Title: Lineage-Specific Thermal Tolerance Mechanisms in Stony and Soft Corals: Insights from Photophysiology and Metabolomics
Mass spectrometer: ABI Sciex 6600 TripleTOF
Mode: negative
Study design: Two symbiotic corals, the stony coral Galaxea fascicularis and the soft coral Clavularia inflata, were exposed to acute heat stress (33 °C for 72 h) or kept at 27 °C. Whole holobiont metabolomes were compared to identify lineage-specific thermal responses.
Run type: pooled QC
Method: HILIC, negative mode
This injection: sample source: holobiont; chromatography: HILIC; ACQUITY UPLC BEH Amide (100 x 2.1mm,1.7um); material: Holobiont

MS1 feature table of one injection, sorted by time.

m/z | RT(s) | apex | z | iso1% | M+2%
312.007 | 281 | 2.4e3 | - | - | -
238.990 | 281 | 2.4e3 | - | - | -
237.993 | 281 | 2.3e3 | - | - | -
359.191 | 281 | 2.3e3 | - | - | -
394.000 | 281 | 2.2e3 | - | - | -
331.023 | 282 | 3.0e3 | - | - | -
342.074 | 282 | 6.9e3 | 1 | 13 | -
176.000 | 282 | 4.3e3 | 1 | 15 | -
185.021 | 282 | 2.7e3 | - | - | -
79.957 | 282 | 2.5e3 | - | - | -
215.067 | 283 | 4.2e3 | - | - | -
188.056 | 283 | 2.9e3 | - | - | -
341.113 | 283 | 2.4e3 | - | - | -
124.007 | 284 | 1.7e4 | 1 | 4 | 5
232.118 | 284 | 1.1e4 | 1 | 12 | -
385.105 | 284 | 5.8e3 | - | - | -
260.022 | 284 | 3.4e3 | - | - | -
172.097 | 284 | 2.4e3 | - | - | -
128.035 | 284 | 2.6e4 | 1 | 5 | -
366.108 | 284 | 1.5e4 | - | - | -
189.040 | 284 | 8.5e3 | - | - | -
586.318 | 285 | 1.2e4 | 1 | 32 | -
283.029 | 285 | 7.8e3 | 1 | 21 | 18
308.097 | 285 | 4.7e3 | 1 | 14 | -
369.118 | 286 | 8.6e3 | 1 | 13 | -
242.051 | 286 | 4.6e3 | - | - | -
173.056 | 286 | 3.0e3 | - | - | -
363.074 | 286 | 2.4e3 | - | - | -
1185.662 | 286 | 5.5e3 | 1 | 59 | -
193.035 | 286 | 3.3e3 | - | - | -
663.277 | 287 | 9.8e3 | 1 | 35 | 8
158.045 | 287 | 6.6e3 | - | - | -
175.023 | 287 | 2.3e3 | - | - | -
206.048 | 288 | 5.0e3 | - | - | -
531.241 | 288 | 4.4e3 | 1 | 23 | -
515.281 | 288 | 3.1e3 | - | - | -
335.062 | 288 | 2.8e3 | - | - | -
218.103 | 288 | 1.0e4 | 1 | 11 | -
295.060 | 289 | 2.1e4 | 1 | 12 | 4
245.114 | 291 | 1.6e4 | 1 | 9 | -
181.071 | 291 | 3.9e3 | - | - | -
210.087 | 291 | 3.8e3 | - | - | -
337.077 | 291 | 2.6e3 | - | - | -
441.141 | 291 | 1.9e4 | 1 | 19 | 10
440.143 | 291 | 4.8e3 | - | - | -
215.032 | 291 | 4.5e3 | - | - | -
132.981 | 291 | 3.0e3 | - | - | -
239.076 | 291 | 2.2e3 | - | - | -
313.113 | 292 | 2.1e4 | 1 | 12 | -
316.087 | 292 | 1.2e4 | 1 | 11 | -
289.069 | 292 | 1.1e4 | 1 | 15 | 41
237.090 | 292 | 3.8e3 | - | - | -
258.082 | 292 | 3.7e3 | 1 | 25 | 18
416.214 | 292 | 2.6e3 | - | - | -
179.056 | 293 | 2.2e4 | - | - | -
274.060 | 293 | 3.5e3 | - | - | -
161.045 | 293 | 3.1e3 | - | - | -
515.176 | 293 | 2.4e3 | 1 | 20 | -
116.071 | 293 | 2.2e4 | 1 | 5 | -
335.079 | 293 | 3.8e3 | - | - | -
532.163 | 294 | 4.1e4 | 1 | 20 | 3
265.147 | 294 | 1.7e4 | - | - | -
469.166 | 294 | 1.1e4 | 1 | 21 | -
505.143 | 294 | 5.0e3 | - | - | -
278.980 | 294 | 3.1e3 | - | - | -
462.090 | 294 | 2.9e3 | 1 | 23 | -
180.065 | 294 | 3.5e3 | - | - | -
358.197 | 296 | 3.8e3 | - | - | -
367.027 | 296 | 1.0e4 | 1 | 15 | 11
268.093 | 297 | 2.3e3 | - | - | -
367.138 | 298 | 6.6e3 | - | - | -
400.217 | 298 | 3.1e3 | - | - | -
474.220 | 298 | 2.8e3 | - | - | -
307.084 | 298 | 2.2e3 | - | - | -
119.034 | 298 | 1.0e4 | 1 | 6 | -
247.062 | 298 | 8.0e3 | 1 | 12 | -
223.008 | 298 | 4.6e3 | - | - | -
345.176 | 298 | 2.4e3 | - | - | -
233.047 | 298 | 2.2e3 | - | - | -
402.115 | 299 | 4.6e3 | - | - | -
586.322 | 299 | 2.4e3 | 1 | 25 | -
429.135 | 299 | 3.7e4 | 1 | 17 | 3
295.118 | 299 | 2.4e4 | 1 | 14 | 3
405.197 | 299 | 7.6e3 | 1 | 24 | -
456.292 | 299 | 5.8e3 | 1 | 23 | -
251.128 | 299 | 3.6e3 | 1 | 13 | 14
430.228 | 299 | 3.1e3 | - | - | -
487.251 | 300 | 2.5e3 | - | - | -
158.045 | 300 | 2.3e3 | - | - | -
449.203 | 302 | 4.8e3 | - | - | -
157.098 | 303 | 2.3e3 | - | - | -
648.346 | 303 | 5.7e3 | 1 | 24 | 35
372.212 | 303 | 3.6e3 | - | - | -
675.367 | 304 | 3.9e4 | 1 | 35 | 7
612.370 | 304 | 2.9e4 | - | - | -
114.056 | 304 | 7.4e3 | 1 | 5 | -
193.071 | 304 | 6.3e3 | 1 | 8 | -
353.988 | 304 | 5.5e3 | 1 | 10 | -
244.093 | 304 | 4.5e3 | - | - | -
878.526 | 304 | 3.0e3 | - | - | -
613.360 | 305 | 3.1e4 | 1 | 29 | 6
624.196 | 306 | 6.6e3 | 1 | 24 | -
116.929 | 306 | 6.0e3 | - | - | -
304.033 | 307 | 1.2e4 | 1 | 13 | -
194.905 | 307 | 5.1e3 | - | - | -
642.182 | 307 | 4.9e3 | 1 | 22 | -
274.103 | 307 | 2.3e3 | - | - | -
172.958 | 308 | 2.1e3 | - | - | -
679.304 | 308 | 1.3e4 | 1 | 36 | 7
158.082 | 308 | 5.1e3 | - | - | -
300.155 | 309 | 2.3e3 | - | - | -
813.411 | 309 | 2.3e3 | 1 | 50 | -
468.109 | 309 | 1.4e4 | 1 | 15 | -
245.150 | 309 | 9.8e3 | 1 | 11 | -
200.092 | 309 | 4.3e3 | - | - | -
319.187 | 309 | 3.8e3 | - | - | -
405.113 | 309 | 3.3e3 | 1 | 22 | -
667.139 | 309 | 3.1e3 | - | - | -
879.566 | 309 | 2.8e3 | 1 | 45 | -
259.165 | 309 | 2.8e3 | - | - | -
321.166 | 309 | 2.4e3 | - | - | -
500.271 | 310 | 2.2e3 | - | - | -
330.141 | 311 | 4.6e3 | - | - | -
628.364 | 311 | 2.6e3 | - | - | -
316.088 | 311 | 5.4e3 | 1 | 10 | -
441.143 | 311 | 3.5e3 | 1 | 18 | -
487.250 | 311 | 3.0e3 | 1 | 20 | -
289.069 | 311 | 2.7e3 | - | - | -
506.230 | 311 | 2.6e3 | - | - | -
668.318 | 311 | 2.4e3 | 1 | 47 | -
691.366 | 311 | 2.3e3 | - | - | -
493.204 | 311 | 2.2e3 | - | - | -
253.093 | 312 | 4.3e4 | 1 | 11 | 2
476.234 | 312 | 1.8e4 | 1 | 22 | -
315.130 | 312 | 8.9e3 | - | - | -
514.261 | 312 | 7.9e3 | - | - | -
313.113 | 312 | 5.9e3 | - | - | -
515.177 | 312 | 5.5e3 | 1 | 17 | -
458.224 | 312 | 4.6e3 | - | - | -
443.246 | 312 | 3.0e3 | 1 | 18 | -
416.214 | 312 | 2.6e3 | - | - | -
211.029 | 313 | 2.9e4 | 1 | 11 | 6
167.020 | 313 | 5.8e3 | - | - | -
671.370 | 313 | 2.8e3 | - | - | -
749.454 | 313 | 2.8e3 | 1 | 41 | -
612.403 | 313 | 2.6e3 | - | - | -
229.082 | 313 | 2.4e3 | - | - | -
396.125 | 313 | 2.3e3 | - | - | -
260.106 | 313 | 2.2e3 | - | - | -
114.936 | 313 | 3.7e3 | - | - | -
295.118 | 314 | 3.9e4 | 1 | 17 | 3
353.011 | 314 | 8.3e3 | 1 | 11 | 8
251.128 | 314 | 5.8e3 | - | - | -
402.198 | 314 | 4.1e3 | 1 | 16 | -
428.141 | 314 | 6.8e3 | - | - | -
231.098 | 314 | 5.5e3 | 1 | 9 | -
548.242 | 314 | 2.2e3 | - | - | -
488.161 | 314 | 2.1e3 | - | - | -
491.137 | 315 | 1.3e4 | 1 | 19 | -
406.999 | 315 | 3.6e3 | - | - | -
256.094 | 316 | 4.2e3 | - | - | -
344.182 | 316 | 3.2e3 | - | - | -
339.903 | 316 | 2.5e3 | - | - | -
194.906 | 316 | 5.0e3 | - | - | -
429.234 | 316 | 2.8e3 | - | - | -
430.230 | 316 | 2.5e3 | - | - | -
154.947 | 316 | 2.3e3 | - | - | -
358.197 | 316 | 2.2e3 | - | - | -
462.090 | 317 | 6.4e3 | 1 | 13 | -
337.905 | 317 | 4.9e3 | - | - | -
415.122 | 318 | 2.3e4 | 1 | 14 | 3
506.230 | 318 | 2.8e3 | - | - | -
344.009 | 318 | 9.5e3 | - | - | -
374.204 | 318 | 6.8e3 | 1 | 16 | -
307.077 | 318 | 3.8e3 | - | - | -
145.014 | 318 | 3.7e3 | - | - | -
673.232 | 318 | 3.4e3 | - | - | -
597.213 | 319 | 3.2e4 | 1 | 28 | -
150.056 | 319 | 2.9e4 | 1 | 9 | -
611.230 | 319 | 1.6e4 | 1 | 24 | -
226.073 | 319 | 1.6e4 | 1 | 10 | -
348.056 | 319 | 1.3e4 | 1 | 12 | -
200.092 | 319 | 1.1e4 | - | - | -
742.412 | 319 | 7.4e3 | 1 | 30 | -
182.082 | 319 | 7.1e3 | 1 | 10 | -
167.059 | 319 | 6.4e3 | - | - | -
168.066 | 319 | 5.6e3 | - | - | -
270.079 | 319 | 4.0e3 | - | - | -
326.076 | 319 | 3.8e3 | - | - | -
243.313 | 319 | 3.7e3 | - | - | -
497.159 | 319 | 3.3e3 | - | - | -
342.052 | 319 | 2.4e3 | - | - | -
347.059 | 319 | 2.2e3 | - | - | -
587.278 | 319 | 3.7e3 | - | - | -
527.126 | 319 | 2.9e3 | - | - | -
282.037 | 319 | 2.5e3 | - | - | -
641.349 | 319 | 2.4e3 | - | - | -
615.313 | 320 | 4.8e3 | - | - | -
396.128 | 320 | 2.9e3 | - | - | -
686.385 | 320 | 2.4e3 | - | - | -
306.022 | 320 | 2.2e3 | - | - | -
211.029 | 321 | 3.5e4 | 1 | 9 | 6
683.444 | 321 | 4.5e3 | 1 | 30 | -
205.082 | 321 | 3.7e3 | - | - | -
419.063 | 321 | 2.2e3 | - | - | -
246.062 | 322 | 1.0e4 | - | - | -
264.054 | 322 | 3.5e3 | - | - | -
162.022 | 323 | 2.3e3 | - | - | -
214.927 | 323 | 2.3e3 | - | - | -
183.125 | 323 | 5.0e3 | - | - | -
254.866 | 323 | 3.4e3 | - | - | -
214.928 | 323 | 2.4e3 | - | - | -
358.197 | 324 | 3.7e3 | 1 | 18 | -
398.823 | 326 | 7.7e3 | - | - | -
538.733 | 326 | 2.9e3 | - | - | -
834.631 | 326 | 2.6e3 | - | - | -
692.757 | 326 | 2.4e3 | - | - | -
198.905 | 326 | 7.1e3 | - | - | -
256.938 | 326 | 6.4e3 | - | - | -
514.686 | 326 | 3.2e3 | - | - | -
496.801 | 326 | 3.2e3 | - | - | -
557.340 | 326 | 3.1e3 | 1 | 24 | -
808.605 | 326 | 2.9e3 | - | - | -
338.938 | 326 | 2.5e3 | 1 | 20 | 30
192.957 | 326 | 2.4e3 | - | - | -
392.880 | 327 | 4.0e4 | 1 | 10 | -
334.838 | 327 | 3.5e4 | 1 | 6 | -
158.974 | 327 | 3.2e4 | - | - | -
296.889 | 327 | 2.9e4 | - | - | -
252.893 | 327 | 2.9e4 | 1 | 3 | 31
350.869 | 327 | 2.8e4 | 1 | 6 | 33
432.814 | 327 | 2.5e4 | 1 | 8 | -
408.911 | 327 | 2.3e4 | 1 | 7 | 36
310.934 | 327 | 2.3e4 | 1 | 7 | 28
448.846 | 327 | 1.9e4 | 1 | 8 | 45
114.980 | 327 | 1.7e4 | - | - | -
490.856 | 327 | 1.7e4 | 1 | 12 | 82
160.949 | 327 | 1.6e4 | 1 | 3 | 9
530.791 | 327 | 1.5e4 | 1 | 12 | -
588.833 | 327 | 1.5e4 | 1 | 14 | 85
630.756 | 327 | 1.3e4 | 1 | 14 | -
546.823 | 327 | 1.2e4 | 1 | 10 | 53
506.888 | 327 | 1.1e4 | - | - | -
196.926 | 327 | 1.1e4 | - | - | -
472.750 | 327 | 1.0e4 | 1 | 6 | -
572.714 | 327 | 1.0e4 | 1 | 11 | -
628.769 | 327 | 1.0e4 | 1 | 14 | -
254.968 | 327 | 8.8e3 | 1 | 9 | 16
570.726 | 327 | 8.8e3 | 1 | 11 | -
488.781 | 327 | 8.0e3 | 1 | 6 | 50
352.944 | 327 | 7.8e3 | 1 | 10 | -
644.800 | 327 | 7.7e3 | 1 | 13 | 69
728.733 | 327 | 7.2e3 | 1 | 13 | -
670.692 | 327 | 6.8e3 | 1 | 15 | -
688.799 | 327 | 6.8e3 | 1 | 17 | -
730.713 | 327 | 6.5e3 | 1 | 16 | -
586.758 | 327 | 6.1e3 | - | - | -
592.805 | 327 | 6.0e3 | - | - | -
354.917 | 327 | 5.8e3 | - | - | -
672.672 | 327 | 5.3e3 | 1 | 20 | -
686.810 | 327 | 5.3e3 | - | - | -
512.685 | 327 | 5.2e3 | - | - | -
668.703 | 327 | 5.2e3 | - | - | -
612.653 | 327 | 5.1e3 | - | - | -
179.056 | 327 | 4.9e3 | - | - | -
710.628 | 327 | 4.8e3 | - | - | -
508.883 | 327 | 4.8e3 | - | - | -
610.662 | 327 | 4.8e3 | - | - | -
690.781 | 327 | 4.6e3 | - | - | -
726.746 | 327 | 4.4e3 | - | - | -
314.980 | 327 | 4.3e3 | - | - | -
768.667 | 327 | 4.0e3 | - | - | -
588.756 | 327 | 3.5e3 | - | - | -
770.650 | 327 | 3.4e3 | 1 | 14 | -
452.894 | 327 | 3.3e3 | - | - | -
708.639 | 327 | 3.1e3 | - | - | -
830.670 | 327 | 3.0e3 | - | - | -
832.650 | 327 | 2.9e3 | - | - | -
684.735 | 327 | 2.9e3 | - | - | -
272.970 | 327 | 2.9e3 | - | - | -
826.709 | 327 | 2.8e3 | - | - | -
848.540 | 327 | 2.7e3 | - | - | -
604.865 | 327 | 2.6e3 | - | - | -
354.966 | 327 | 2.6e3 | 1 | 21 | 34
750.566 | 327 | 2.5e3 | - | - | -
396.979 | 327 | 2.5e3 | 1 | 28 | 32
766.681 | 327 | 2.5e3 | - | - | -
256.991 | 327 | 2.4e3 | - | - | -
530.713 | 327 | 2.3e3 | - | - | -
412.957 | 327 | 2.2e3 | - | - | -
336.823 | 328 | 2.9e4 | - | - | -
394.868 | 328 | 2.5e4 | 1 | 7 | -
434.800 | 328 | 2.3e4 | 1 | 8 | -
436.778 | 328 | 1.7e4 | 1 | 5 | 28
532.778 | 328 | 1.7e4 | - | - | -
298.863 | 328 | 1.4e4 | 1 | 4 | 19
534.758 | 328 | 1.3e4 | - | - | -
396.844 | 328 | 1.3e4 | - | - | -
474.737 | 328 | 1.1e4 | - | - | -
632.737 | 328 | 1.1e4 | 1 | 17 | -
536.738 | 328 | 9.5e3 | - | - | -
634.715 | 328 | 8.8e3 | - | - | -
574.696 | 328 | 7.8e3 | 1 | 9 | 29
494.824 | 328 | 7.2e3 | - | - | -
338.816 | 328 | 7.2e3 | - | - | -
212.957 | 328 | 7.1e3 | - | - | -
636.696 | 328 | 7.0e3 | - | - | -
674.654 | 328 | 5.0e3 | 1 | 12 | 34
732.694 | 328 | 4.9e3 | - | - | -
734.675 | 328 | 4.7e3 | - | - | -
736.654 | 328 | 3.9e3 | - | - | -
476.731 | 328 | 3.3e3 | - | - | -
370.946 | 328 | 3.3e3 | - | - | -
772.629 | 328 | 3.3e3 | 1 | 20 | -
594.782 | 328 | 3.1e3 | - | - | -
828.692 | 328 | 2.8e3 | - | - | -
774.611 | 328 | 2.4e3 | - | - | -
786.771 | 328 | 2.3e3 | - | - | -
638.688 | 328 | 2.2e3 | - | - | -
374.773 | 328 | 1.4e4 | 1 | 4 | 43
292.828 | 328 | 1.2e4 | - | - | -
390.804 | 328 | 1.1e4 | - | - | -
299.002 | 328 | 5.1e3 | 1 | 27 | 37
430.739 | 328 | 5.0e3 | - | - | -
528.716 | 328 | 4.4e3 | - | - | -
977.482 | 328 | 4.3e3 | 1 | 41 | 24
712.611 | 328 | 3.5e3 | - | - | -
810.587 | 328 | 3.3e3 | - | - | -
626.694 | 328 | 3.1e3 | - | - | -
606.839 | 328 | 2.1e3 | - | - | -
116.959 | 329 | 9.0e3 | - | - | -
154.915 | 329 | 5.3e3 | - | - | -
270.149 | 329 | 4.1e3 | - | - | -
245.043 | 330 | 4.6e3 | - | - | -
220.887 | 331 | 3.8e3 | - | - | -
320.833 | 331 | 2.7e3 | - | - | -
685.159 | 332 | 1.4e4 | 1 | 26 | 13
783.136 | 332 | 3.1e3 | 1 | 24 | 15
293.114 | 332 | 3.0e3 | 1 | 17 | -
647.204 | 333 | 3.4e4 | 1 | 27 | 7
237.061 | 333 | 7.6e3 | 1 | 10 | -
625.138 | 333 | 5.2e3 | - | - | -
745.180 | 333 | 3.6e3 | 1 | 28 | -
763.263 | 333 | 3.0e3 | 1 | 28 | -
895.526 | 333 | 2.4e3 | 1 | 56 | -
573.293 | 333 | 2.2e3 | 1 | 34 | -
650.179 | 334 | 1.5e4 | 1 | 24 | 5
265.056 | 334 | 6.4e3 | - | - | -
175.024 | 334 | 2.2e3 | - | - | -
135.030 | 336 | 5.3e3 | - | - | -
485.307 | 336 | 5.1e3 | 1 | 26 | -
179.056 | 336 | 3.0e3 | - | - | -
515.319 | 336 | 3.4e4 | 1 | 25 | 4
718.252 | 336 | 9.3e3 | 1 | 29 | 8
153.066 | 336 | 7.2e3 | - | - | -
539.329 | 336 | 5.0e3 | 1 | 25 | -
401.225 | 336 | 4.1e3 | - | - | -
544.272 | 336 | 2.5e3 | - | - | -
209.033 | 336 | 2.5e3 | - | - | -
295.079 | 336 | 2.4e3 | - | - | -
396.127 | 336 | 2.3e3 | - | - | -
322.091 | 337 | 4.0e3 | 1 | 21 | -
168.017 | 337 | 6.0e3 | - | - | -
88.040 | 338 | 1.9e4 | - | - | -
299.087 | 338 | 1.8e4 | 1 | 13 | 11
130.062 | 338 | 1.4e4 | - | - | -
483.192 | 338 | 6.0e3 | 1 | 14 | -
212.053 | 338 | 4.1e3 | - | - | -
228.033 | 338 | 3.0e3 | - | - | -
283.113 | 339 | 1.9e4 | 1 | 16 | -
227.104 | 339 | 3.3e3 | - | - | -
600.371 | 339 | 2.9e3 | 1 | 21 | -
415.119 | 339 | 2.6e3 | - | - | -
404.177 | 339 | 2.6e3 | 1 | 31 | -
667.415 | 339 | 2.6e3 | 1 | 26 | -
556.345 | 339 | 6.8e3 | 1 | 39 | -
397.011 | 339 | 4.5e3 | - | - | -
472.241 | 339 | 2.9e3 | - | - | -
290.070 | 339 | 2.3e3 | - | - | -
165.019 | 340 | 2.2e4 | 1 | 9 | -
121.029 | 340 | 1.4e4 | 1 | 7 | -
241.119 | 340 | 2.7e3 | - | - | -
119.017 | 340 | 2.1e3 | - | - | -
259.130 | 341 | 2.1e4 | 1 | 12 | -
232.046 | 341 | 1.7e4 | - | - | -
142.087 | 341 | 2.6e3 | - | - | -
76.970 | 341 | 7.9e3 | - | - | -
444.282 | 341 | 2.7e3 | 1 | 18 | -
373.182 | 341 | 2.4e3 | - | - | -
609.370 | 341 | 2.2e3 | - | - | -
374.168 | 341 | 2.2e3 | - | - | -
61.989 | 342 | 1.3e4 | - | - | -
372.188 | 342 | 7.5e3 | - | - | -
337.905 | 342 | 5.4e3 | - | - | -
414.271 | 342 | 4.6e3 | 1 | 21 | -
285.029 | 342 | 3.8e3 | - | - | -
489.229 | 342 | 3.1e3 | 1 | 26 | -
683.410 | 342 | 2.2e3 | 1 | 40 | -
316.151 | 342 | 2.2e3 | - | - | -
227.049 | 342 | 5.8e3 | - | - | -
